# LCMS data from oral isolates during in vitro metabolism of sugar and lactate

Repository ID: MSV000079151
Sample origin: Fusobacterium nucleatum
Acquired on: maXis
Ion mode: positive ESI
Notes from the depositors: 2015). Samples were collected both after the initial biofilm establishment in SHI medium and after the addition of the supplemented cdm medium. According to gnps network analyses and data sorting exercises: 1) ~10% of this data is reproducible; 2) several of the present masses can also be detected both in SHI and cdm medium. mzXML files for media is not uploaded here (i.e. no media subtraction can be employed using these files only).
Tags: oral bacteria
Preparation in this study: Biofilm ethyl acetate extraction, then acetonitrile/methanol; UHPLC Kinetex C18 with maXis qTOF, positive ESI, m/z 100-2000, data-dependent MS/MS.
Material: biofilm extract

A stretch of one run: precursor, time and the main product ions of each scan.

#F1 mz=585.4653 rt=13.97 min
Mass | Abundance
:-: | :-:
109.102 | 127
132.981 | 107
136.113 | 103
150.135 | 129
158.968 | 103
165.124 | 109
175.958 | 76
180.044 | 88
186.905 | 76
195.176 | 83
226.950 | 112
242.929 | 88
244.977 | 98
270.983 | 85
282.956 | 99
301.184 | 109
309.992 | 120
315.005 | 74
362.936 | 81
379.917 | 74
447.880 | 81
485.965 | 85
518.973 | 77
521.143 | 77
521.520 | 87
537.572 | 74
548.614 | 74
559.252 | 103
582.614 | 74
582.902 | 79
583.315 | 79
583.437 | 109
583.468 | 169
583.557 | 74
583.620 | 92
585.467 | 1000

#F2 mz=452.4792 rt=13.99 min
Mass | Abundance
:-: | :-:
115.088 | 63
173.082 | 81
181.946 | 84
200.199 | 62
214.022 | 59
216.917 | 41
226.950 | 68
228.236 | 104
229.083 | 36
229.229 | 84
237.221 | 44
252.049 | 68
256.268 | 78
260.954 | 92
270.293 | 77
284.303 | 72
314.022 | 66
315.123 | 63
317.165 | 65
319.231 | 68
337.850 | 50
360.163 | 56
361.255 | 78
369.132 | 94
382.297 | 47
390.347 | 47
391.977 | 36
398.231 | 89
409.163 | 59
446.197 | 45
447.144 | 45
449.271 | 41
449.338 | 77
449.469 | 66
450.349 | 68
452.482 | 1000

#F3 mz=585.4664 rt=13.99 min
Mass | Abundance
:-: | :-:
135.004 | 134
136.112 | 80
150.129 | 212
150.148 | 99
164.139 | 158
226.947 | 134
271.242 | 139
281.151 | 145
301.174 | 131
311.006 | 115
311.934 | 105
315.162 | 94
324.282 | 115
327.210 | 110
362.929 | 91
380.307 | 105
402.863 | 113
447.930 | 110
448.929 | 115
451.159 | 102
511.362 | 134
515.019 | 121
519.545 | 86
541.432 | 99
542.511 | 91
547.455 | 110
555.385 | 83
566.083 | 118
581.385 | 131
582.446 | 118
582.508 | 99
582.599 | 180
583.426 | 134
583.445 | 206
583.806 | 118
585.473 | 1000

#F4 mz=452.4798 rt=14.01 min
Mass | Abundance
:-: | :-:
116.109 | 78
135.003 | 98
147.125 | 118
173.079 | 56
216.923 | 84
217.161 | 106
228.235 | 130
230.242 | 94
237.099 | 82
242.291 | 102
255.925 | 84
256.269 | 145
256.922 | 104
266.289 | 78
284.290 | 92
295.252 | 112
312.275 | 80
317.922 | 108
368.131 | 104
378.416 | 68
381.310 | 125
382.305 | 68
393.211 | 102
404.968 | 64
434.404 | 102
436.331 | 48
437.346 | 116
441.798 | 76
448.428 | 64
449.379 | 108
450.453 | 78
452.484 | 1000

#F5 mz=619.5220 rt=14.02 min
Mass | Abundance
:-: | :-:
173.077 | 475
174.084 | 500
186.954 | 400
245.944 | 417
246.991 | 800
257.194 | 400
261.234 | 442
282.146 | 450
285.234 | 450
287.227 | 483
302.246 | 500
312.989 | 392
323.205 | 400
329.168 | 467
331.015 | 483
332.146 | 400
333.160 | 508
334.947 | 408
350.958 | 433
354.928 | 508
356.993 | 483
380.308 | 600
393.970 | 467
398.966 | 408
411.982 | 717
429.985 | 458
475.991 | 583
477.990 | 400
513.385 | 467
557.465 | 492
577.486 | 400
581.942 | 417
617.458 | 450
617.517 | 1000
617.558 | 642
619.521 | 517

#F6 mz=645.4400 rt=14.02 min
Mass | Abundance
:-: | :-:
136.012 | 137
136.108 | 123
158.968 | 123
173.084 | 119
173.134 | 110
175.953 | 117
244.978 | 121
299.160 | 115
309.230 | 106
311.196 | 189
325.181 | 123
325.209 | 132
326.182 | 112
341.207 | 104
344.231 | 117
345.162 | 115
345.210 | 104
357.205 | 170
358.205 | 112
359.217 | 1000
360.220 | 148
361.221 | 106
380.253 | 126
386.136 | 112
392.273 | 152
560.476 | 121
572.565 | 123
576.439 | 112
591.371 | 110
630.453 | 128
641.469 | 148
642.426 | 196
642.533 | 126
643.428 | 364
643.531 | 123
645.440 | 562

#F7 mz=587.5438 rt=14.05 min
Mass | Abundance
:-: | :-:
107.966 | 213
136.108 | 90
150.130 | 107
151.135 | 105
208.135 | 91
241.143 | 79
245.985 | 74
261.163 | 79
269.223 | 86
270.980 | 76
286.155 | 74
302.145 | 69
303.180 | 88
304.195 | 91
304.228 | 69
307.109 | 79
309.149 | 86
319.192 | 76
321.197 | 88
380.901 | 76
422.892 | 67
426.460 | 65
452.830 | 72
476.405 | 83
481.392 | 70
483.367 | 102
511.360 | 77
512.371 | 83
531.379 | 81
541.464 | 67
568.316 | 90
584.408 | 83
584.610 | 88
585.465 | 485
585.615 | 72
587.550 | 1000

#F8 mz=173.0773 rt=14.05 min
Mass | Abundance
:-: | :-:
106.068 | 75
121.087 | 75
135.106 | 156
144.085 | 87
148.931 | 52
156.071 | 86
157.086 | 48
159.087 | 141
160.097 | 99
173.078 | 1000

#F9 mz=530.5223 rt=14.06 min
Mass | Abundance
:-: | :-:
135.002 | 30
200.951 | 24
206.894 | 39
226.952 | 83
227.955 | 28
255.928 | 36
259.093 | 25
270.978 | 54
336.921 | 60
391.898 | 25
396.929 | 23
396.985 | 32
398.378 | 35
464.349 | 56
469.333 | 35
484.997 | 28
486.338 | 23
488.399 | 27
491.390 | 26
493.359 | 25
504.911 | 36
525.367 | 24
527.349 | 34
527.390 | 31
527.496 | 26
527.573 | 28
528.428 | 32
528.469 | 37
528.501 | 27
528.547 | 23
530.526 | 1000

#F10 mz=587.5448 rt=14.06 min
Mass | Abundance
:-: | :-:
107.970 | 45
132.986 | 50
134.999 | 44
150.127 | 75
151.130 | 52
190.929 | 40
195.104 | 64
213.086 | 34
216.923 | 54
271.255 | 61
305.190 | 50
326.900 | 40
353.894 | 34
380.956 | 43
448.309 | 38
487.366 | 47
511.376 | 38
512.379 | 45
515.890 | 34
519.285 | 30
519.386 | 38
531.388 | 30
542.409 | 31
547.003 | 37
547.501 | 31
571.494 | 33
571.565 | 36
581.025 | 30
584.401 | 48
584.570 | 45
585.469 | 120
585.555 | 50
587.546 | 1000

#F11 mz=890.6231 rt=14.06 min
Mass | Abundance
:-: | :-:
107.964 | 93
150.130 | 132
158.961 | 312
173.079 | 103
226.948 | 170
268.949 | 122
270.986 | 87
291.190 | 101
294.944 | 120
302.000 | 91
302.211 | 116
317.211 | 85
319.227 | 107
430.918 | 91
474.942 | 91
494.562 | 95
506.312 | 118
524.806 | 114
605.214 | 93
611.296 | 97
611.447 | 85
663.485 | 85
681.782 | 99
684.893 | 105
690.629 | 124
697.471 | 101
781.747 | 91
820.630 | 116
822.643 | 1000
823.552 | 91
823.647 | 365
824.647 | 327
825.657 | 130
844.633 | 93
846.654 | 110
887.745 | 124

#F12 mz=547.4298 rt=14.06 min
Mass | Abundance
:-: | :-:
189.165 | 151
210.192 | 164
221.159 | 164
248.168 | 101
266.283 | 135
267.160 | 190
268.300 | 112
271.983 | 94
277.174 | 130
286.226 | 117
287.966 | 99
298.342 | 114
320.323 | 190
343.241 | 153
413.381 | 99
428.397 | 94
458.416 | 91
462.498 | 112
477.043 | 117
488.513 | 156
494.014 | 112
503.503 | 164
508.548 | 120
544.506 | 91
544.543 | 114
544.580 | 96
544.896 | 140
545.208 | 125
545.365 | 423
545.407 | 138
545.495 | 249
545.594 | 109
547.435 | 1000

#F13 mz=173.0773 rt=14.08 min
Mass | Abundance
:-: | :-:
130.069 | 58
134.104 | 48
135.127 | 60
146.096 | 77
159.099 | 58
160.099 | 82
173.078 | 1000

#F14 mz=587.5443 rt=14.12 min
Mass | Abundance
:-: | :-:
135.002 | 40
147.118 | 35
149.097 | 48
150.129 | 33
175.083 | 49
191.149 | 36
203.138 | 42
214.220 | 36
226.947 | 42
244.984 | 76
271.163 | 36
287.969 | 43
299.181 | 46
301.174 | 35
301.219 | 87
302.183 | 48
302.214 | 43
315.009 | 47
325.290 | 40
343.131 | 38
353.924 | 47
511.385 | 38
527.445 | 35
541.404 | 37
545.989 | 39
547.390 | 40
552.795 | 34
554.527 | 42
555.010 | 33
568.467 | 42
585.389 | 68
585.432 | 37
585.478 | 156
585.558 | 43
585.637 | 56
587.549 | 1000

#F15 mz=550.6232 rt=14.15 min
Mass | Abundance
:-: | :-:
135.004 | 82
153.124 | 62
184.208 | 40
210.052 | 42
216.926 | 55
226.944 | 68
254.281 | 43
264.267 | 69
270.970 | 56
282.276 | 52
292.193 | 44
296.341 | 61
298.345 | 40
308.950 | 60
313.179 | 232
340.357 | 56
344.866 | 40
348.367 | 51
382.998 | 48
422.356 | 39
464.899 | 42
467.374 | 53
481.802 | 70
489.424 | 43
492.503 | 45
492.540 | 42
508.538 | 207
509.552 | 84
510.553 | 42
546.003 | 45
547.329 | 72
548.354 | 61
548.441 | 78
548.561 | 88
548.601 | 49
550.628 | 1000

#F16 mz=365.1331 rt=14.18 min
Mass | Abundance
:-: | :-:
90.977 | 113
105.033 | 65
158.935 | 44
158.964 | 515
164.082 | 87
171.963 | 85
185.113 | 87
193.000 | 82
226.950 | 320
228.283 | 55
228.960 | 69
245.106 | 62
282.313 | 58
297.109 | 65
299.112 | 67
336.359 | 78
352.192 | 67
363.190 | 107
363.223 | 104
363.266 | 95
365.137 | 1000

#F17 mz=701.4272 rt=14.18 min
Mass | Abundance
:-: | :-:
122.097 | 81
135.002 | 84
150.126 | 79
158.959 | 71
188.066 | 81
189.140 | 59
201.160 | 75
211.034 | 56
226.951 | 63
270.980 | 73
291.193 | 60
294.935 | 66
298.032 | 60
308.303 | 56
331.247 | 70
347.213 | 68
362.937 | 79
399.336 | 59
430.911 | 307
445.339 | 71
492.555 | 58
498.908 | 70
552.359 | 58
563.550 | 104
564.309 | 71
564.498 | 67
565.291 | 56
566.879 | 66
583.527 | 59
630.577 | 56
637.397 | 71
644.552 | 64
652.926 | 71
699.418 | 64
699.502 | 59
701.430 | 1000

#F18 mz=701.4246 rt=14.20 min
Mass | Abundance
:-: | :-:
133.073 | 85
137.012 | 58
150.122 | 42
158.964 | 140
173.074 | 49
215.141 | 44
219.027 | 43
226.948 | 121
244.980 | 59
256.256 | 58
270.966 | 48
271.166 | 43
312.837 | 50
328.041 | 47
362.920 | 78
391.043 | 39
396.121 | 40
401.941 | 45
430.915 | 180
498.909 | 42
540.894 | 52
542.441 | 56
563.466 | 45
563.556 | 63
565.462 | 46
567.864 | 56
583.527 | 48
584.474 | 45
633.514 | 40
638.548 | 40
669.455 | 42
697.574 | 44
697.666 | 43
698.686 | 50
698.938 | 58
701.430 | 1000

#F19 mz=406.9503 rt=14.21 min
Mass | Abundance
:-: | :-:
121.107 | 292
129.987 | 321
135.001 | 1000
175.038 | 226
176.151 | 299
185.130 | 453
188.150 | 416
189.164 | 518
200.947 | 336
201.163 | 416
202.988 | 299
255.199 | 438
269.004 | 226
270.971 | 467
270.997 | 401
274.065 | 204
275.107 | 314
283.247 | 547
284.239 | 241
291.880 | 292
335.276 | 547
338.106 | 438
348.984 | 292
390.319 | 292
404.399 | 423
405.223 | 372
405.355 | 401

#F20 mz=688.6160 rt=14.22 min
Mass | Abundance
:-: | :-:
135.002 | 150
136.111 | 137
137.026 | 137
150.126 | 230
164.141 | 104
181.130 | 186
197.975 | 115
226.947 | 104
243.208 | 168
243.947 | 108
263.982 | 104
270.223 | 111
283.241 | 104
289.064 | 111
313.975 | 106
343.215 | 130
352.895 | 113
435.283 | 106
474.491 | 128
489.336 | 115
494.567 | 108
496.312 | 117
549.538 | 175
561.452 | 124
617.510 | 106
618.513 | 190
619.525 | 573
620.539 | 181
621.502 | 108
628.599 | 113
629.547 | 111
685.436 | 254
685.528 | 206
686.433 | 179
686.512 | 115
688.620 | 1000

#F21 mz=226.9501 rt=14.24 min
Mass | Abundance
:-: | :-:
105.033 | 418
142.123 | 427
149.128 | 400
152.961 | 518
156.135 | 545
158.960 | 927
166.159 | 600
167.176 | 391
168.151 | 354
169.089 | 554
172.154 | 509
183.099 | 300
184.102 | 518
184.202 | 1000
185.103 | 491
185.210 | 427
208.167 | 418
209.102 | 518
211.112 | 364

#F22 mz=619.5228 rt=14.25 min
Mass | Abundance
:-: | :-:
135.008 | 290
150.122 | 232
168.975 | 193
188.011 | 259
189.096 | 272
217.941 | 272
248.993 | 211
250.985 | 281
251.951 | 294
262.951 | 215
283.267 | 224
311.997 | 241
313.130 | 254
325.207 | 276
329.185 | 197
331.953 | 329
340.353 | 215
342.250 | 206
344.884 | 250
355.187 | 197
393.977 | 259
413.980 | 443
457.975 | 237
464.916 | 202
478.009 | 241
503.928 | 232
540.010 | 575
541.033 | 232
558.013 | 522
573.432 | 219
576.376 | 211
581.442 | 202
617.406 | 355
617.477 | 504
617.568 | 246
619.528 | 1000

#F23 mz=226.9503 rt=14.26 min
Mass | Abundance
:-: | :-:
90.975 | 546
114.142 | 466
125.137 | 659
128.145 | 591
139.051 | 375
143.171 | 682
158.965 | 1000
163.965 | 614
167.140 | 614
184.201 | 523
197.110 | 386
210.127 | 830
212.125 | 568
225.100 | 523
225.149 | 704
226.951 | 591

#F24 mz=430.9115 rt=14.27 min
Mass | Abundance
:-: | :-:
158.963 | 141
159.968 | 135
197.980 | 99
201.126 | 93
226.951 | 1000
238.987 | 89
294.951 | 113
302.962 | 117
341.323 | 119
344.156 | 76
365.135 | 85
412.374 | 60
414.239 | 81
418.214 | 111
428.414 | 66
429.324 | 103
429.382 | 74

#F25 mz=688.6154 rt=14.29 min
Mass | Abundance
:-: | :-:
129.989 | 94
134.028 | 79
195.095 | 72
212.200 | 98
226.955 | 87
242.123 | 73
255.126 | 78
268.019 | 99
297.136 | 90
310.003 | 120
319.224 | 76
341.304 | 93
357.211 | 101
396.917 | 87
402.975 | 94
406.197 | 73
469.928 | 78
489.424 | 81
508.563 | 105
531.525 | 94
561.395 | 78
575.520 | 75
619.526 | 1000
620.531 | 348
621.533 | 149
622.432 | 98
622.549 | 79
636.648 | 73
647.009 | 110
647.530 | 81
648.980 | 99
668.142 | 107
685.630 | 169
686.432 | 310
686.465 | 81
688.619 | 291

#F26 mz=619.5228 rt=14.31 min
Mass | Abundance
:-: | :-:
158.964 | 180
169.006 | 180
171.079 | 230
229.927 | 198
270.976 | 180
284.299 | 180
297.005 | 194
312.318 | 223
313.281 | 216
322.239 | 212
324.196 | 212
329.207 | 212
331.975 | 212
333.202 | 234
342.215 | 194
364.325 | 180
415.956 | 194
457.994 | 227
475.990 | 381
476.022 | 176
477.981 | 281
479.907 | 187
500.519 | 255
503.422 | 212
558.433 | 183
563.358 | 183
575.411 | 180
575.492 | 201
577.461 | 176
616.152 | 180
616.423 | 176
616.465 | 306
616.545 | 245
617.358 | 176
617.453 | 622
619.527 | 1000

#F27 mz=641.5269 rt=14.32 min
Mass | Abundance
:-: | :-:
128.957 | 158
134.997 | 174
150.129 | 134
173.076 | 153
174.075 | 153
213.094 | 124
216.911 | 153
246.006 | 124
264.150 | 174
270.978 | 263
277.150 | 124
283.270 | 166
284.212 | 132
323.194 | 126
324.167 | 126
325.221 | 158
341.183 | 155
341.214 | 168
355.174 | 126
357.206 | 126
358.205 | 124
359.071 | 134
362.951 | 176
373.203 | 192
438.907 | 171
440.973 | 142
490.432 | 142
573.522 | 134
576.925 | 142
597.461 | 129
598.992 | 176
599.495 | 218
600.976 | 155
639.412 | 324
639.562 | 150
641.528 | 1000

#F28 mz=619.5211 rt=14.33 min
Mass | Abundance
:-: | :-:
135.004 | 126
187.967 | 128
226.947 | 235
265.958 | 137
267.001 | 126
270.927 | 172
271.015 | 156
287.942 | 144
289.166 | 123
295.960 | 128
306.990 | 126
310.283 | 156
313.126 | 123
319.159 | 142
329.228 | 126
329.951 | 140
333.234 | 153
336.932 | 158
339.193 | 123
341.179 | 144
391.968 | 142
393.970 | 161
406.956 | 158
413.980 | 123
415.972 | 207
416.982 | 133
431.397 | 123
476.991 | 137
477.985 | 170
486.996 | 133
541.011 | 193
558.012 | 179
617.484 | 291
617.547 | 188
617.659 | 135
619.529 | 1000

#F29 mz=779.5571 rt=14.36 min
Mass | Abundance
:-: | :-:
97.103 | 69
150.129 | 160
158.964 | 65
173.073 | 72
200.948 | 64
217.109 | 62
265.263 | 67
268.847 | 59
301.215 | 64
313.271 | 91
361.254 | 88
381.386 | 74
438.919 | 89
446.885 | 79
479.305 | 69
480.910 | 69
497.308 | 84
515.894 | 64
523.334 | 65
525.357 | 86
576.920 | 67
599.533 | 64
618.505 | 161
622.262 | 61
629.448 | 82
630.461 | 67
644.545 | 108
646.538 | 69
647.540 | 67
712.636 | 76
736.631 | 67
776.052 | 64
777.563 | 91
777.613 | 78
777.661 | 76
779.558 | 1000

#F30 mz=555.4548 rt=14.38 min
Mass | Abundance
:-: | :-:
100.111 | 45
158.970 | 25
169.985 | 32
216.922 | 34
218.914 | 28
255.291 | 26
257.276 | 25
265.172 | 30
266.958 | 28
269.229 | 39
270.966 | 24
276.871 | 39
282.316 | 30
301.242 | 41
303.276 | 36
309.992 | 27
312.288 | 30
331.217 | 30
422.882 | 30
436.391 | 29
467.544 | 35
492.593 | 25
497.033 | 31
508.538 | 24
534.552 | 25
548.552 | 25
552.339 | 24
552.630 | 71
553.139 | 25
553.246 | 29
553.403 | 85
553.527 | 30
553.631 | 43
553.846 | 51
555.457 | 1000

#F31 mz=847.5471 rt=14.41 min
Mass | Abundance
:-: | :-:
97.029 | 85
135.000 | 78
135.103 | 158
136.106 | 78
150.126 | 889
151.130 | 152
158.960 | 70
239.232 | 97
255.023 | 75
265.957 | 85
270.970 | 84
342.275 | 87
475.309 | 72
496.301 | 76
497.311 | 221
499.333 | 73
523.327 | 72
524.335 | 97
525.347 | 130
540.869 | 103
566.886 | 84
608.899 | 70
642.893 | 78
676.867 | 73
778.601 | 94
779.556 | 1000
779.631 | 130
780.562 | 414
781.567 | 123
802.539 | 84
843.650 | 91
843.700 | 103
844.033 | 130
844.261 | 87
844.562 | 161
847.543 | 152

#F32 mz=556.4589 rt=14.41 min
Mass | Abundance
:-: | :-:
109.098 | 272
135.003 | 261
136.113 | 538
150.133 | 379
158.962 | 338
216.928 | 333
218.918 | 272
226.950 | 784
265.957 | 246
270.982 | 313
283.259 | 210
285.935 | 272
286.956 | 277
294.936 | 241
298.017 | 267
298.332 | 359
316.016 | 215
328.971 | 287
352.897 | 426
353.907 | 200
420.858 | 231
437.485 | 261
447.907 | 261
452.535 | 256
487.280 | 354
489.387 | 256
508.546 | 292
513.387 | 210
552.656 | 364
553.269 | 236
553.302 | 297
554.187 | 200
554.259 | 200
554.443 | 374
554.576 | 210
556.458 | 1000

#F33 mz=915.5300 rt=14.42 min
Mass | Abundance
:-: | :-:
125.096 | 91
136.113 | 98
150.126 | 82
151.137 | 106
190.936 | 77
196.127 | 72
239.244 | 106
244.973 | 83
265.963 | 82
304.987 | 101
314.959 | 83
316.837 | 96
339.020 | 85
348.187 | 85
377.277 | 77
439.323 | 76
488.850 | 74
494.565 | 263
495.282 | 85
572.881 | 80
576.837 | 87
606.353 | 76
613.460 | 87
621.521 | 79
630.466 | 77
637.475 | 76
779.561 | 1000
780.563 | 291
781.557 | 90
781.682 | 87
782.622 | 121
858.599 | 115
896.797 | 93
911.704 | 145
912.711 | 143
913.732 | 208

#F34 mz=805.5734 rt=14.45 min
Mass | Abundance
:-: | :-:
135.009 | 308
136.005 | 120
146.980 | 113
150.126 | 269
151.147 | 125
179.111 | 159
217.103 | 161
226.952 | 137
256.912 | 144
259.913 | 132
260.957 | 151
270.982 | 108
293.288 | 108
295.973 | 115
310.935 | 132
339.288 | 139
435.332 | 115
461.411 | 123
465.210 | 142
480.543 | 120
497.309 | 149
523.327 | 219
524.322 | 139
525.339 | 111
542.927 | 111
576.451 | 127
599.420 | 147
601.898 | 113
629.481 | 118
699.858 | 115
763.523 | 118
763.578 | 127
772.513 | 113
801.601 | 202
803.574 | 137
805.574 | 1000

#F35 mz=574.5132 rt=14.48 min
Mass | Abundance
:-: | :-:
136.108 | 99
149.834 | 72
150.124 | 95
158.958 | 113
200.951 | 67
201.951 | 58
226.949 | 79
256.265 | 76
271.241 | 56
287.227 | 72
295.306 | 81
305.196 | 81
311.013 | 68
336.932 | 142
374.981 | 85
436.854 | 95
437.177 | 88
464.374 | 72
489.326 | 72
490.657 | 65
505.393 | 63
509.010 | 124
510.385 | 59
517.509 | 54
531.364 | 65
535.423 | 58
555.445 | 88
556.562 | 74
566.958 | 81
571.440 | 76
571.474 | 58
572.568 | 90
574.512 | 1000

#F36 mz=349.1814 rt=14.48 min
Mass | Abundance
:-: | :-:
164.143 | 84
184.076 | 76
233.116 | 81
242.048 | 80
347.142 | 96
347.168 | 52
347.338 | 83
349.181 | 1000

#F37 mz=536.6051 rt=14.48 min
Mass | Abundance
:-: | :-:
129.992 | 104
150.126 | 79
158.960 | 67
170.029 | 93
171.116 | 81
204.994 | 97
226.260 | 81
226.949 | 83
240.259 | 67
248.987 | 86
262.954 | 63
264.272 | 106
265.961 | 67
266.282 | 63
267.970 | 81
270.318 | 60
270.979 | 102
271.320 | 72
276.885 | 90
280.300 | 78
282.279 | 76
284.329 | 81
285.293 | 69
294.172 | 95
344.869 | 69
398.930 | 65
401.946 | 65
404.914 | 104
454.974 | 93
471.793 | 79
492.547 | 95
518.567 | 76
520.175 | 62
520.541 | 141
533.421 | 67
536.611 | 1000

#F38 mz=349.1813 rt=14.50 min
Mass | Abundance
:-: | :-:
150.129 | 77
164.143 | 156
165.146 | 82
216.917 | 36
220.008 | 88
308.274 | 65
314.734 | 49
347.327 | 54
349.183 | 1000

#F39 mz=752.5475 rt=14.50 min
Mass | Abundance
:-: | :-:
124.943 | 126
130.160 | 151
135.106 | 134
146.002 | 172
146.981 | 170
150.128 | 374
158.960 | 172
161.113 | 138
164.006 | 138
164.141 | 148
165.162 | 151
167.980 | 291
182.018 | 134
226.946 | 238
314.992 | 126
344.252 | 136
362.932 | 250
406.386 | 134
430.922 | 175
445.268 | 138
466.311 | 158
530.502 | 146
570.846 | 124
589.544 | 160
612.522 | 197
615.487 | 146
619.526 | 187
621.995 | 134
630.541 | 177
647.596 | 138
709.372 | 199
748.517 | 281
749.561 | 189
750.531 | 228
750.704 | 158
752.556 | 1000

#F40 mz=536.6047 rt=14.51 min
Mass | Abundance
:-: | :-:
124.108 | 108
129.991 | 81
135.006 | 104
135.117 | 112
194.953 | 102
198.953 | 119
206.891 | 89
247.244 | 75
264.259 | 83
265.974 | 104
266.961 | 135
270.321 | 87
270.976 | 98
284.286 | 123
284.336 | 119
296.330 | 102
320.130 | 54
336.925 | 114
336.950 | 123
351.367 | 94
352.902 | 83
381.297 | 75
401.932 | 71
402.948 | 108
449.401 | 85
454.987 | 91
492.543 | 251
521.569 | 87
533.532 | 56
534.359 | 52
534.479 | 96
534.557 | 77
534.590 | 89
536.610 | 1000
